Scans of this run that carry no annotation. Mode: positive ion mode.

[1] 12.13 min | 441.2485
mz = [117.0921,130.1613,139.0352,172.1206,176.0733,254.2880,304.9197,353.6841,371.1625,402.3002,438.2396,438.4996,439.2462,439.3276];
intensity = [62,55,56,68,58,81,70,62,53,64,81,100,56,64];

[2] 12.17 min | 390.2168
mz = [149.0217,149.0582,166.0855,213.0639,254.8820,256.9604,303.1337,321.1108,331.1927,344.9650,349.0566,365.7708,371.2246,388.2710];
intensity = [71,66,90,86,92,68,68,76,100,90,75,78,78,78];

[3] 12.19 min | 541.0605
mz = [122.0989,135.0048,136.0029,226.9506,243.9430,282.3182,331.1903,401.2776,495.4465,502.4900,537.5789,538.5957,539.3121,539.3571];
intensity = [34,65,33,47,54,62,36,33,38,100,39,89,41,38];

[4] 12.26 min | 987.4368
mz = [226.9524,362.9233,515.2403,531.2404,532.2395,558.2182,559.2346,590.2529,591.2592,592.2626,593.2614,869.5524,870.5579,871.5709];
intensity = [19,8,10,15,8,6,15,10,100,37,7,41,28,9];

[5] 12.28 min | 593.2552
mz = [221.1403,226.9592,268.3053,284.2980,455.3153,458.9447,506.5608,520.5963,525.3024,526.2876,538.5908,590.5903,590.6299,591.5038];
intensity = [58,52,58,52,100,55,52,55,89,69,91,63,85,61];

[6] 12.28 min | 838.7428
mz = [158.9651,226.9512,230.1384,273.1021,430.9158,481.2274,498.9045,531.2958,566.8858,634.8773,635.9083,702.8577,771.4791,798.0214];
intensity = [18,100,11,11,21,11,17,12,42,15,12,37,12,11];

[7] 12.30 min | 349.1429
mz = [129.9890,133.9015,142.1304,160.1313,173.1266,206.1110,207.1005,273.1573,282.1010,316.1035,331.2650,347.1602,347.2175,347.2513];
intensity = [52,42,46,34,39,34,56,37,37,51,43,69,100,32];

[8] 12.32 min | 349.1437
mz = [171.1353,214.0906,218.1770,236.1225,279.1418,306.2806,331.1315,346.3155,347.1251,347.1670,347.2404];
intensity = [34,40,31,30,32,30,36,32,40,100,34];

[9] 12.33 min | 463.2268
mz = [142.0641,158.9648,209.1559,221.1223,226.9519,227.9763,242.2456,244.1195,255.9348,328.8871,393.2125,397.2329,460.3080,461.3020];
intensity = [45,91,43,57,100,43,49,58,50,52,83,52,52,55];

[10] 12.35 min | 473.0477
mz = [172.0005,172.1170,174.1101,204.0885,218.0651,226.9456,265.9576,290.0362,334.2380,337.1433,338.2767,470.3780,471.1056,471.3257];
intensity = [8,22,9,9,8,13,14,10,9,10,9,12,100,9];

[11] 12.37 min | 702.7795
mz = [130.1638,158.9657,190.9728,226.9491,239.2509,320.8613,362.9249,430.9106,431.9136,498.8954,566.8809,634.8844,637.4010,698.9680];
intensity = [11,54,11,96,10,13,27,100,25,24,23,16,11,13];

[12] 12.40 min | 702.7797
mz = [158.9672,226.9516,227.9573,249.9740,284.1877,293.1827,362.9259,430.9136,435.1631,498.8965,566.8829,635.8671,637.4088,700.4359];
intensity = [13,54,16,12,11,12,25,100,12,29,31,12,17,14];

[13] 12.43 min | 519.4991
mz = [158.9660,242.2779,254.2863,268.2982,270.3167,271.3149,284.2819,315.8892,316.2075,349.1808,413.1129,479.3797,503.3132,517.3679];
intensity = [56,52,63,95,100,66,63,56,57,57,55,52,67,90];

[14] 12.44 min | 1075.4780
mz = [203.0670,226.9506,243.9430,294.9353,362.9225,430.9148,566.8850,634.8894,702.8613,906.8358,940.8036,976.3178,981.8273,1072.7108];
intensity = [32,100,43,45,63,43,35,52,41,62,34,34,36,45];

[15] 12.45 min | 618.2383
mz = [315.0553,316.0612,317.0541,333.0666,335.0659,521.2230,522.2225,523.2243,577.2839,578.2894,579.2833,615.3368,615.8340,616.3367];
intensity = [68,22,36,100,33,57,22,35,55,29,29,36,43,32];

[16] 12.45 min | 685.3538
mz = [150.1297,151.1551,226.9499,243.9430,266.9173,315.0692,549.2065,614.3689,615.3318,619.5200,621.7635,681.8765,683.4318,683.5331];
intensity = [12,11,15,11,11,11,12,11,19,14,11,20,100,14];

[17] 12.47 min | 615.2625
mz = [217.0967,226.9489,284.2672,285.2649,315.0587,317.0573,333.0638,521.2202,522.2196,523.2311,562.2601,577.2831,578.2847,613.3309];
intensity = [13,21,13,12,62,18,44,83,16,20,21,100,14,39];

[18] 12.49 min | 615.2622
mz = [226.9490,315.0571,430.9078,441.2487,480.2127,521.2228,577.2806,578.2852,582.3652,589.3610,611.4125,612.8470,613.3456,613.6796];
intensity = [49,23,26,18,18,57,30,20,17,17,24,18,100,22];

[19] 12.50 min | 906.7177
mz = [226.9523,362.9304,430.9141,465.2213,498.8969,566.8845,571.3052,634.8757,702.8521,770.8524,868.1239,903.5527,903.6684,904.5765];
intensity = [100,17,34,11,14,16,14,25,21,25,10,29,12,12];

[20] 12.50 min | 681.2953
mz = [150.1255,158.9634,185.1326,226.9540,265.9780,270.9769,311.2883,311.9240,430.9148,637.3542,651.8868,663.8430,678.4811,678.8698];
intensity = [66,73,45,100,40,40,59,66,77,50,45,40,53,42];

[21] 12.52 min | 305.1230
mz = [107.9518,172.0669,303.0493,303.0786,303.1088,303.1414,305.1219];
intensity = [5,5,3,5,9,5,100];

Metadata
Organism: Cyanobacteria
Instrument: maXis
Preparation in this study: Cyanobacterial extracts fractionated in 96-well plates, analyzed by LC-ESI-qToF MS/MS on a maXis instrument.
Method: LC-ESI-qToF MS/MS, maXis
Title: Cyanobacteria
